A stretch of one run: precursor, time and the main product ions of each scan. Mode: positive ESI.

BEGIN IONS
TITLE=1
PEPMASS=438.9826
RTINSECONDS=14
80.948 16
206.891 4
207.013 4
256.818 7
258.820 6
353.027 4
381.023 18
397.002 10
403.006 100
404.010 15
END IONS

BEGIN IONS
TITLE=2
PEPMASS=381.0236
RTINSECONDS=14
80.948 17
82.947 8
198.859 4
199.987 8
200.859 5
203.051 100
204.054 11
309.042 4
337.036 5
381.022 32
END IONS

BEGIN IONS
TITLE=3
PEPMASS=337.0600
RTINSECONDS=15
132.002 3
138.053 3
178.006 2
203.075 5
204.022 8
233.050 3
247.061 2
279.056 10
280.057 2
337.060 100
END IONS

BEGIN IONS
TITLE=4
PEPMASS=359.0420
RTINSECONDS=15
132.002 3
199.988 7
204.023 5
255.032 3
257.046 2
269.048 28
287.055 3
301.036 8
315.053 5
359.042 100
END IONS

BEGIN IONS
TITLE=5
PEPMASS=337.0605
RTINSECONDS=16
132.003 4
138.051 3
146.020 2
178.007 2
203.074 5
204.023 7
221.087 2
247.068 2
279.054 11
337.061 100
END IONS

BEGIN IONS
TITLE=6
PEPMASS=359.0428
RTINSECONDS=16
199.990 3
204.021 5
255.029 7
269.048 20
271.061 2
287.056 4
301.037 4
315.045 4
341.025 2
359.043 100
END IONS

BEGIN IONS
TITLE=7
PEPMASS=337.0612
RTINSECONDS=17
132.002 3
175.043 2
178.009 2
203.077 6
204.024 15
217.056 4
233.053 4
247.060 2
279.054 9
337.061 100
END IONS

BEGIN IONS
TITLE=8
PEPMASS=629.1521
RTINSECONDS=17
315.079 14
337.061 100
338.065 12
629.151 10
END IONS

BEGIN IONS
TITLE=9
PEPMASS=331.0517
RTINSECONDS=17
204.058 3
207.040 5
243.070 3
261.076 3
269.045 6
287.057 13
288.055 3
305.064 12
306.068 3
331.052 100
END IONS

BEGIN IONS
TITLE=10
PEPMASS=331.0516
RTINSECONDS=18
162.056 5
199.080 7
203.053 9
224.995 5
243.063 10
261.075 9
269.063 5
287.057 15
305.070 16
331.052 100
END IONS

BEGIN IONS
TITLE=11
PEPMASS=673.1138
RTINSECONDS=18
269.044 4
315.081 78
337.061 83
338.066 9
381.026 37
382.030 9
383.014 5
403.005 6
454.945 7
673.117 100
END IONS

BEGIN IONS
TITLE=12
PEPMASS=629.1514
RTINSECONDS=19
203.052 3
315.080 15
337.061 100
338.064 12
629.159 8
END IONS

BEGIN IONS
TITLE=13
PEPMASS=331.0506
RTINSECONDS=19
124.993 3
186.065 3
225.054 7
243.062 6
261.079 4
269.046 6
287.050 5
305.070 11
306.078 4
331.053 100
END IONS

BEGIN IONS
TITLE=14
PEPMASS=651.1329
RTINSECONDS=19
269.050 4
315.080 100
316.081 15
337.062 4
359.041 67
360.050 7
403.017 5
651.138 17
END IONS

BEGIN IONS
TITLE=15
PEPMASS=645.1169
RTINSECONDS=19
315.077 15
337.061 4
352.979 4
353.031 100
354.035 16
355.046 8
359.046 5
371.036 6
375.013 4
645.122 23
END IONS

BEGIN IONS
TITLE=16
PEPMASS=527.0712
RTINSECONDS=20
191.017 24
204.024 10
220.032 7
235.095 7
266.170 9
288.977 6
337.061 100
339.060 7
359.043 84
360.062 10
END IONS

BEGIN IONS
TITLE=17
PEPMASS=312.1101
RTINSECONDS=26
132.105 100
133.032 24
150.060 59
160.962 23
176.070 33
182.038 24
200.091 28
217.065 24
230.088 49
276.045 32
END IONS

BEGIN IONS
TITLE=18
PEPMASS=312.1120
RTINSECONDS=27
133.039 100
150.055 54
156.046 73
159.000 56
192.069 100
207.026 75
234.060 83
257.078 54
277.090 56
295.995 73
END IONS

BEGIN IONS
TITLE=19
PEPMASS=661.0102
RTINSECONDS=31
203.057 49
315.078 100
316.078 36
316.138 45
359.043 75
478.983 49
545.870 43
568.927 52
624.964 54
654.476 43
END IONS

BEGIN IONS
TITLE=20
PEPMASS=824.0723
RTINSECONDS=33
165.010 9
203.057 14
434.933 9
472.917 13
644.008 100
646.104 10
689.075 11
734.995 12
743.725 9
778.428 9
END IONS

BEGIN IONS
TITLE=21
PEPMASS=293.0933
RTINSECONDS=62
124.037 7
132.048 7
132.066 20
160.060 100
164.921 7
172.962 6
237.001 7
254.058 6
275.090 6
293.095 18
END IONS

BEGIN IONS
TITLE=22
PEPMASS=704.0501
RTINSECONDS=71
84.084 5
462.440 4
474.881 5
518.887 4
622.031 5
632.059 6
643.855 5
644.011 100
645.018 15
646.123 6
END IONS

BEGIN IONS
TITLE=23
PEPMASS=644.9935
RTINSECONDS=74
102.952 74
135.004 83
328.933 57
336.922 55
372.955 67
387.824 52
541.911 74
571.971 79
615.787 67
642.880 100
END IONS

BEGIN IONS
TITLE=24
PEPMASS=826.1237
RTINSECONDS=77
188.075 8
205.097 30
249.056 9
421.015 8
445.820 8
557.960 9
622.029 100
623.034 31
644.015 26
708.971 8
END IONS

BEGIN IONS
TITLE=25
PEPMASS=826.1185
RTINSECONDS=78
205.094 31
206.098 11
373.964 7
388.945 7
393.968 6
577.106 6
621.967 7
622.032 100
623.021 13
624.029 9
END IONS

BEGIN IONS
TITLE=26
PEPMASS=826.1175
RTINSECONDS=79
188.071 7
189.073 11
205.096 24
249.058 6
477.997 8
545.046 6
622.024 100
622.106 8
623.033 23
644.007 8
END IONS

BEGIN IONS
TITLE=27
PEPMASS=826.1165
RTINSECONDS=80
188.069 23
205.096 15
206.099 6
374.962 4
465.481 4
483.040 5
622.033 100
623.035 18
644.022 7
725.043 4
END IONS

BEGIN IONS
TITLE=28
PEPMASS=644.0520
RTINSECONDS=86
227.079 100
513.977 76
518.964 75
534.187 55
576.993 43
603.031 65
622.033 61
642.387 69
END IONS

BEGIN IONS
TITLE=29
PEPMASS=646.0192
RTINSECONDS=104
135.002 3
226.950 5
286.025 5
565.013 3
565.214 3
632.743 3
644.015 100
646.020 11
END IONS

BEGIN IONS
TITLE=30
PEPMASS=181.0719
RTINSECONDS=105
90.952 11
97.967 13
113.962 11
116.999 12
124.048 9
139.959 12
141.956 9
157.973 14
159.017 6
181.075 100
END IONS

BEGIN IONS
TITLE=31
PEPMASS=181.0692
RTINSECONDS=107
97.972 6
106.942 4
124.052 38
124.074 7
130.965 5
141.958 16
159.970 5
163.000 5
181.071 100
END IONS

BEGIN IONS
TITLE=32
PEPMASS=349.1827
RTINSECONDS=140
127.021 9
136.120 6
246.949 5
252.935 9
281.128 5
308.846 11
349.186 100
END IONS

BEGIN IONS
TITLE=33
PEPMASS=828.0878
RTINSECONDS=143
129.104 45
203.098 31
500.251 23
644.010 31
701.843 20
707.260 21
797.892 20
807.414 23
824.951 24
828.083 100
END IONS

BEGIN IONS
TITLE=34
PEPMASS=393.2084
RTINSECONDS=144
136.046 8
229.962 10
253.029 11
256.858 8
259.127 8
290.973 7
294.979 9
296.934 10
354.084 8
393.212 100
END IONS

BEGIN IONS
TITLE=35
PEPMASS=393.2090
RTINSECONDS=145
87.048 16
201.956 11
229.087 8
310.170 12
329.995 6
332.048 11
352.014 12
368.013 7
373.007 7
393.207 100
END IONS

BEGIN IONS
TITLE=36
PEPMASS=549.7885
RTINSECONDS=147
130.101 6
162.066 6
169.074 6
216.099 7
251.135 7
296.145 10
408.976 6
439.154 7
541.790 6
549.789 100
END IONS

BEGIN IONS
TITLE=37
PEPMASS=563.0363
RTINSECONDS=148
293.013 100
294.013 38
295.004 15
311.027 14
313.014 6
454.854 5
475.844 5
501.841 6
542.186 4
560.773 11
END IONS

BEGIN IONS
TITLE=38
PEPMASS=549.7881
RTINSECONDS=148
110.069 30
175.119 27
185.104 15
286.147 12
294.963 11
325.149 25
470.920 11
475.949 13
506.947 12
549.791 100
END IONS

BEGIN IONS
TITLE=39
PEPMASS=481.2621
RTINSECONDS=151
189.079 8
195.093 6
258.106 6
267.841 6
332.939 11
337.048 6
358.911 6
364.931 7
366.990 6
481.265 100
END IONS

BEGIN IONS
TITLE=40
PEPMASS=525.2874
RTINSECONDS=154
149.068 8
242.929 6
249.096 11
272.078 9
372.945 5
378.910 8
388.992 6
461.018 7
508.167 7
525.292 100
END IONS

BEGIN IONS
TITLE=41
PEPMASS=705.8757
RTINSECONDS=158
173.132 12
296.199 8
491.284 9
502.969 9
519.780 14
567.988 18
604.360 10
644.004 100
645.011 40
647.014 13
END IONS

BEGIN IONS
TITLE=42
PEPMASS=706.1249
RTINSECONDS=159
143.059 9
156.999 8
494.958 10
587.344 8
637.342 9
639.642 9
644.008 100
645.003 27
703.898 12
704.392 12
END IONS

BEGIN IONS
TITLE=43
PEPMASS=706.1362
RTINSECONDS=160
356.909 10
446.753 7
452.934 7
536.856 7
547.112 7
618.323 8
644.016 100
645.015 22
686.399 8
703.882 10
END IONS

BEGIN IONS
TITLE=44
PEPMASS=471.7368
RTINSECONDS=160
86.097 100
132.104 24
159.099 24
173.125 28
245.192 22
257.116 15
296.143 22
324.147 34
362.196 15
396.185 16
END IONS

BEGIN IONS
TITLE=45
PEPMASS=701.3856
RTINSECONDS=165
168.064 7
186.921 6
278.853 8
330.012 6
337.008 6
419.060 8
603.326 8
644.010 100
645.003 22
701.395 33
END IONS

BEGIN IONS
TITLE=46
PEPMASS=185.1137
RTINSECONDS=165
125.033 10
127.092 12
142.951 12
145.101 19
149.099 9
158.007 5
182.132 10
185.115 100
END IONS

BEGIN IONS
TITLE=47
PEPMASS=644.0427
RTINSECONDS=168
218.914 64
320.208 69
343.402 54
348.831 71
440.951 51
470.914 53
506.875 46
522.026 100
611.099 59
622.024 42
END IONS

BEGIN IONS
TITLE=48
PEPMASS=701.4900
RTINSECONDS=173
333.892 5
383.840 5
548.811 6
604.585 6
629.084 5
644.012 100
645.022 17
646.016 8
657.840 5
701.499 27
END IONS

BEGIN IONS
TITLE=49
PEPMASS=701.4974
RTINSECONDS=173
387.893 7
408.970 9
414.921 8
616.402 7
618.103 11
643.926 10
644.011 100
645.008 16
658.899 12
701.505 18
END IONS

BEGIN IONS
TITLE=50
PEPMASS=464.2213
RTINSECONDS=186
118.996 13
158.089 11
288.162 34
297.124 26
343.965 14
412.280 13
422.998 11
437.936 11
449.196 11
464.217 100
END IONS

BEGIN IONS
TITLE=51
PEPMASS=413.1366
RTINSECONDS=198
133.107 11
142.939 100
158.106 10
160.950 16
199.145 9
201.061 10
266.961 9
272.218 9
367.083 8
413.136 18
END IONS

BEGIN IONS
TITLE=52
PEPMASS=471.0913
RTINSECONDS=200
80.947 13
82.947 9
85.865 8
142.939 17
154.925 8
164.862 7
164.919 100
195.121 7
200.899 17
319.866 8
END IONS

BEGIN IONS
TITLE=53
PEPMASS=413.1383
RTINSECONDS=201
137.136 9
142.938 100
156.094 9
254.963 10
293.015 9
346.983 11
368.912 9
381.275 8
392.887 9
413.136 25
END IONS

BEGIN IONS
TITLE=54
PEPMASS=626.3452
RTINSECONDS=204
339.267 7
414.299 25
415.301 7
415.963 7
432.303 10
541.013 12
566.038 8
622.011 7
623.033 100
624.030 33
END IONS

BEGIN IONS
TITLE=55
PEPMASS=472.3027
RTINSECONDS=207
164.923 30
216.922 9
322.922 9
362.960 8
375.164 8
452.268 8
469.255 8
470.086 8
470.225 13
472.297 100
END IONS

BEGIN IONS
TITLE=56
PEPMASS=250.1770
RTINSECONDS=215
155.104 12
161.980 9
205.157 8
231.174 5
233.126 8
250.178 100
END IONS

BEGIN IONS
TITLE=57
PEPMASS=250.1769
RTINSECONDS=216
149.058 6
180.072 7
208.847 4
210.959 5
250.178 100
END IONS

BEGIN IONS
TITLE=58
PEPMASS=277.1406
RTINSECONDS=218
99.985 8
149.133 5
172.103 7
178.012 6
201.041 5
211.985 7
232.880 5
248.150 8
259.130 7
277.139 100
END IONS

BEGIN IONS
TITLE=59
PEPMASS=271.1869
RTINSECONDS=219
80.950 5
98.060 4
195.138 6
255.161 13
271.186 100
END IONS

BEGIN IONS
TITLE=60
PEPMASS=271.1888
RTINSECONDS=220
116.007 81
149.131 40
175.148 79
201.053 71
205.165 62
226.071 100
254.186 83
END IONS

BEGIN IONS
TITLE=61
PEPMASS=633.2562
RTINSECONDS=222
224.104 8
257.128 7
286.127 7
299.140 46
300.142 11
320.147 7
427.147 17
459.342 7
539.503 6
633.254 100
END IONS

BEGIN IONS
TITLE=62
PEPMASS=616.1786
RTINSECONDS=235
274.925 12
324.087 19
477.989 30
517.116 15
557.166 34
559.171 19
599.255 13
613.362 16
614.175 16
616.174 100
END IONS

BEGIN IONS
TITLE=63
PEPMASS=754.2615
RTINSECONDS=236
286.134 31
299.137 100
300.140 39
450.115 30
468.146 12
469.123 15
584.263 93
585.262 25
737.242 19
738.273 14
END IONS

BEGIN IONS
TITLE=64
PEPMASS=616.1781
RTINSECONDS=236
80.949 5
167.945 6
205.984 5
209.989 5
226.916 4
265.947 5
500.139 5
540.013 5
557.161 15
616.177 100
END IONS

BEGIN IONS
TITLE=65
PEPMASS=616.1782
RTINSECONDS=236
201.116 5
224.926 5
286.947 5
427.188 6
497.129 5
540.003 5
557.172 18
558.163 10
614.183 8
616.174 100
END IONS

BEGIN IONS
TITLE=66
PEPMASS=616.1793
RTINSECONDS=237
269.938 6
287.941 5
309.949 5
498.149 9
555.162 5
557.169 11
558.020 5
558.162 8
614.184 19
616.176 100
END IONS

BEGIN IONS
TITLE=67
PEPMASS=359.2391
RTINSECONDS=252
163.081 5
229.158 4
246.933 4
262.189 6
268.896 7
283.089 4
318.938 3
357.264 7
359.240 100
END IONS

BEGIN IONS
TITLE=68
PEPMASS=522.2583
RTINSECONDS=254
184.072 43
199.149 19
385.278 55
402.812 18
461.207 27
462.207 29
481.233 100
482.230 41
520.344 50
522.255 39
END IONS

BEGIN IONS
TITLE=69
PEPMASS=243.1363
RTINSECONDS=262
80.949 10
179.995 12
225.192 6
243.136 100
END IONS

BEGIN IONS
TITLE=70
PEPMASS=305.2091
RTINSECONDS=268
91.054 7
167.936 10
221.051 11
240.910 8
243.143 10
288.267 7
305.209 100
END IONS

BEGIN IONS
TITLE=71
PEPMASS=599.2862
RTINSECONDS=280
107.967 9
216.925 8
223.093 9
285.152 8
301.152 10
313.154 100
314.159 47
438.226 9
541.500 11
596.450 10
END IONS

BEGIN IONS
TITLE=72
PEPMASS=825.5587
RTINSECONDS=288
140.072 10
224.931 12
268.886 9
298.138 11
351.264 14
398.795 10
433.220 10
434.424 18
774.068 11
825.561 100
END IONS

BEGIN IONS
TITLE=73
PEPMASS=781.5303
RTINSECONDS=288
184.073 5
279.121 4
318.252 4
343.230 5
374.922 3
509.255 3
645.120 4
698.709 4
718.528 3
781.534 100
END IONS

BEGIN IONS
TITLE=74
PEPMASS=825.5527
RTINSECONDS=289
210.963 8
244.986 9
313.090 8
407.228 8
628.809 8
655.423 11
780.519 9
784.993 12
823.406 9
825.554 100
END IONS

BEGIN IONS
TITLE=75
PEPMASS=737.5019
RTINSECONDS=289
132.988 3
293.078 3
343.218 3
344.806 3
381.288 3
405.189 3
635.162 3
665.324 3
676.035 3
737.507 100
END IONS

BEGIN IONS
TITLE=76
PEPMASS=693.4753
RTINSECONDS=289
272.908 3
359.988 3
389.237 2
395.184 2
454.962 3
485.326 2
501.247 3
518.924 3
655.144 4
693.478 100
END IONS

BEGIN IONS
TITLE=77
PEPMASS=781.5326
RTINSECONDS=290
184.066 8
218.956 9
232.902 7
422.835 7
653.444 7
737.490 6
740.197 6
765.386 6
779.002 6
781.526 100
END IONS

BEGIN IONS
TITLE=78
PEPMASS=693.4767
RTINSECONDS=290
202.912 2
343.215 3
349.982 2
350.277 2
483.859 2
562.009 2
589.063 2
620.780 3
691.408 2
693.477 100
END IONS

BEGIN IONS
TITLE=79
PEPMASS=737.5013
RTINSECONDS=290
260.951 10
270.949 6
294.071 11
423.244 7
501.168 6
601.366 8
690.894 7
735.226 8
735.450 9
737.500 100
END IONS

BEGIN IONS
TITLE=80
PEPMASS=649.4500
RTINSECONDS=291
223.033 3
259.916 2
291.232 3
351.186 3
457.013 2
475.246 2
570.097 2
630.971 2
646.391 3
649.449 100
END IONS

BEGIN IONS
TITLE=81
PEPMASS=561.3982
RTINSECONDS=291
282.279 2
285.164 2
296.874 2
305.886 3
352.279 2
442.862 2
477.251 2
521.296 2
559.389 4
561.396 100
END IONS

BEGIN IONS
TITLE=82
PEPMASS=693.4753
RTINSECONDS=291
190.133 11
245.013 10
443.167 14
509.098 9
535.280 9
539.438 8
597.474 8
635.343 8
641.151 8
693.479 100
END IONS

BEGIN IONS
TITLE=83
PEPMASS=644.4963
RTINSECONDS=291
87.048 86
144.985 59
147.009 59
399.264 70
555.352 63
561.024 73
582.131 98
627.479 66
629.195 100
642.396 59
END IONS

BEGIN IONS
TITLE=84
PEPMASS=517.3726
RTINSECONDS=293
207.138 1
237.112 1
263.122 1
273.240 1
294.097 1
295.174 1
439.251 1
475.377 2
515.367 1
517.371 100
END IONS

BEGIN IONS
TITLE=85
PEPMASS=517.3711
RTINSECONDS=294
133.084 2
208.178 3
220.023 3
242.199 3
323.223 3
325.805 2
459.137 2
459.390 2
479.002 2
517.374 100
END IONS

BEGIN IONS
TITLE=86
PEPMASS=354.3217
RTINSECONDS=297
99.066 29
114.033 13
117.074 18
145.099 18
162.995 14
257.230 15
313.290 52
331.305 100
332.308 20
354.325 58
END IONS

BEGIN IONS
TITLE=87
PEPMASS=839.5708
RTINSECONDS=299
197.061 6
233.180 6
300.145 6
362.944 6
456.997 8
491.227 7
496.803 6
542.274 6
542.711 6
839.566 100
END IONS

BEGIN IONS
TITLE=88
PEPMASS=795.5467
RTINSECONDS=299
154.052 6
254.141 5
381.336 5
396.110 5
512.861 6
530.402 5
617.872 5
679.207 5
793.481 6
795.541 100
END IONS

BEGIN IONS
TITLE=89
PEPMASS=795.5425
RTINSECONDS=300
90.063 3
122.936 3
176.061 3
407.790 3
543.779 4
621.201 5
672.902 3
704.083 4
791.615 5
795.543 100
END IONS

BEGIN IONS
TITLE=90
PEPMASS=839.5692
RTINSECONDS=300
134.995 6
177.114 8
347.811 6
361.913 6
504.994 6
562.174 7
581.374 6
615.297 8
730.073 6
839.577 100
END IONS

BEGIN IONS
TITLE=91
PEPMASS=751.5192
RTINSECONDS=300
135.078 1
449.230 2
486.897 2
497.805 2
543.140 2
591.110 2
615.256 2
676.377 2
749.436 2
751.518 100
END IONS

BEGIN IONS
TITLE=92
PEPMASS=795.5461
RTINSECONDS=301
319.151 3
329.120 3
457.145 2
477.280 2
574.735 3
579.218 2
679.326 2
751.502 2
754.627 2
795.545 100
END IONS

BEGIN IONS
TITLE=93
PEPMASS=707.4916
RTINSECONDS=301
223.169 1
374.127 2
456.791 2
500.069 2
574.278 2
639.139 1
643.494 1
647.198 1
651.271 2
707.491 100
END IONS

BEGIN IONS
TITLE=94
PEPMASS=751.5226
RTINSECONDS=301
358.755 4
385.859 4
459.141 5
463.718 4
517.090 4
527.749 4
537.033 4
629.930 6
745.245 4
751.518 100
END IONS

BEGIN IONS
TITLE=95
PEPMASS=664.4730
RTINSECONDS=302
136.061 4
171.013 5
198.861 4
253.922 5
343.221 4
386.286 5
461.142 5
482.844 4
539.133 4
664.466 100
END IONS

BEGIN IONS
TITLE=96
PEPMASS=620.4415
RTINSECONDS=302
212.913 8
215.006 7
269.941 7
289.940 7
413.974 10
477.995 15
540.004 80
558.017 16
559.023 9
620.442 100
END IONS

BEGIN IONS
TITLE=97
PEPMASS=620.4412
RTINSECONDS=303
245.935 6
269.932 6
299.130 6
331.957 5
475.995 10
476.996 5
477.988 20
540.005 29
558.012 20
620.446 100
END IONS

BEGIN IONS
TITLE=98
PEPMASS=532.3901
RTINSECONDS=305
249.112 4
253.139 3
312.254 3
325.902 2
345.230 3
499.875 2
529.359 4
530.312 3
530.351 4
532.388 100
END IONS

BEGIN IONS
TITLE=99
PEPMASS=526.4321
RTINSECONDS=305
83.900 38
133.090 34
147.117 58
227.241 67
471.333 51
483.775 35
485.258 49
509.405 36
524.333 38
526.432 100
END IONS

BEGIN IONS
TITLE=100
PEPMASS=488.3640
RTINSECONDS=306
153.127 9
207.173 3
299.198 3
373.245 3
451.296 4
472.358 5
485.112 5
486.112 20
486.328 3
488.363 100
END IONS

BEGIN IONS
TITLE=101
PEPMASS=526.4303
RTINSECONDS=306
85.099 66
133.090 100
144.980 97
177.120 71
227.126 72
239.152 86
448.766 64
505.380 95
509.413 78
510.397 85
END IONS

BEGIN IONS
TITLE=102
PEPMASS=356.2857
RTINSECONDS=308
77.005 22
95.016 15
117.070 21
184.000 15
269.095 15
313.287 22
331.306 31
332.304 60
354.317 23
356.287 100
END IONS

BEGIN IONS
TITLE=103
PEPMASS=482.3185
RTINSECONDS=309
204.996 11
261.137 11
321.153 13
338.284 14
340.259 16
344.231 11
403.361 14
420.884 16
479.336 13
482.315 100
END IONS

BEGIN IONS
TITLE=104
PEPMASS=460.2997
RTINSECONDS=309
87.032 18
135.001 16
135.972 15
155.098 24
183.139 16
189.165 16
343.230 15
449.202 17
458.340 19
460.298 100
END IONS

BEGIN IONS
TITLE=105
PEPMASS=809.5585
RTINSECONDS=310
89.059 4
133.984 5
184.074 3
197.855 4
329.059 4
462.207 4
639.093 4
740.273 4
767.933 4
809.564 100
END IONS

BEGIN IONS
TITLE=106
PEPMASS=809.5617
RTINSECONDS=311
163.113 3
233.812 3
254.185 2
281.852 3
353.265 6
400.369 2
613.382 3
788.571 5
807.566 3
809.559 100
END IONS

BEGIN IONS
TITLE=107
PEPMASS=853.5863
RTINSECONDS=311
185.072 7
296.204 7
353.268 5
529.199 5
540.264 6
618.324 5
808.878 7
810.139 6
823.432 5
853.586 100
END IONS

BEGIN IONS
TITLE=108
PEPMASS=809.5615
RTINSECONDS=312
133.076 6
140.067 5
184.074 6
256.822 5
297.139 5
353.264 15
439.128 5
546.240 5
625.513 5
809.563 100
END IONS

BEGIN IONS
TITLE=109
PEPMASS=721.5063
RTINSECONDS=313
171.997 1
173.123 1
197.224 2
271.083 1
390.975 2
479.261 2
554.170 2
629.235 1
659.527 1
721.507 100
END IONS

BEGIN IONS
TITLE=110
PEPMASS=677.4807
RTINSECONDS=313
268.136 2
295.167 2
455.059 1
479.251 2
523.158 2
560.344 1
599.290 1
633.777 2
638.413 2
677.484 100
END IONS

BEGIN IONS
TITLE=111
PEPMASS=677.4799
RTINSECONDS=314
197.193 1
235.125 1
421.272 1
425.192 1
491.255 1
500.164 1
507.260 1
638.163 1
656.436 1
677.480 100
END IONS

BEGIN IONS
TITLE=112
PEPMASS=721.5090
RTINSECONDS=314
133.084 2
199.120 2
325.124 2
345.255 2
387.972 2
398.779 2
573.220 2
661.498 2
718.570 2
721.506 100
END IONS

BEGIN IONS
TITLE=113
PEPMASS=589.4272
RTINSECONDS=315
279.232 3
400.128 2
503.112 1
523.727 1
571.435 2
575.533 1
587.422 1
587.455 2
587.547 23
589.428 100
END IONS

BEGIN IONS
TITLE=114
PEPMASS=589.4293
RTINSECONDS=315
157.087 1
449.876 1
503.435 1
534.322 1
557.046 1
557.246 1
586.486 1
587.424 1
587.551 13
589.428 100
END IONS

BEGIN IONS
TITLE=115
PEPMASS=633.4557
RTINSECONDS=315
212.864 1
284.116 1
315.055 2
343.255 2
425.147 2
488.855 1
520.655 1
524.250 1
631.457 5
633.457 100
END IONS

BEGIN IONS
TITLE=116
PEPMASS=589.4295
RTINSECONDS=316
115.118 1
165.164 1
287.278 1
304.248 1
455.337 1
586.414 2
586.638 1
586.736 2
587.555 18
589.429 100
END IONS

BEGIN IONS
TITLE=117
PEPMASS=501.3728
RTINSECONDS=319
133.082 4
139.034 4
190.902 4
199.021 4
281.880 3
313.139 4
326.006 4
337.897 4
419.233 4
501.374 100
END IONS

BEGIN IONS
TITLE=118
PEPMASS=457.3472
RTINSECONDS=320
107.067 3
111.084 6
180.890 4
187.991 3
296.912 4
359.207 4
360.791 3
377.314 4
455.329 4
457.350 100
END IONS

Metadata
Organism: Homo sapiens
MS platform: maXis
Preparation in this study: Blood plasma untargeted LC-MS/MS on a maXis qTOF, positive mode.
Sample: clinical group: after antibiotics; material: blood plasma; method: LC-MS/MS positive mode maXis; time: 300 min after dosing; treatment: probe drugs (omeprazole, dextromethorphan, caffeine, midazolam)
Project: INN - Drug Metabolism Blood
Keywords: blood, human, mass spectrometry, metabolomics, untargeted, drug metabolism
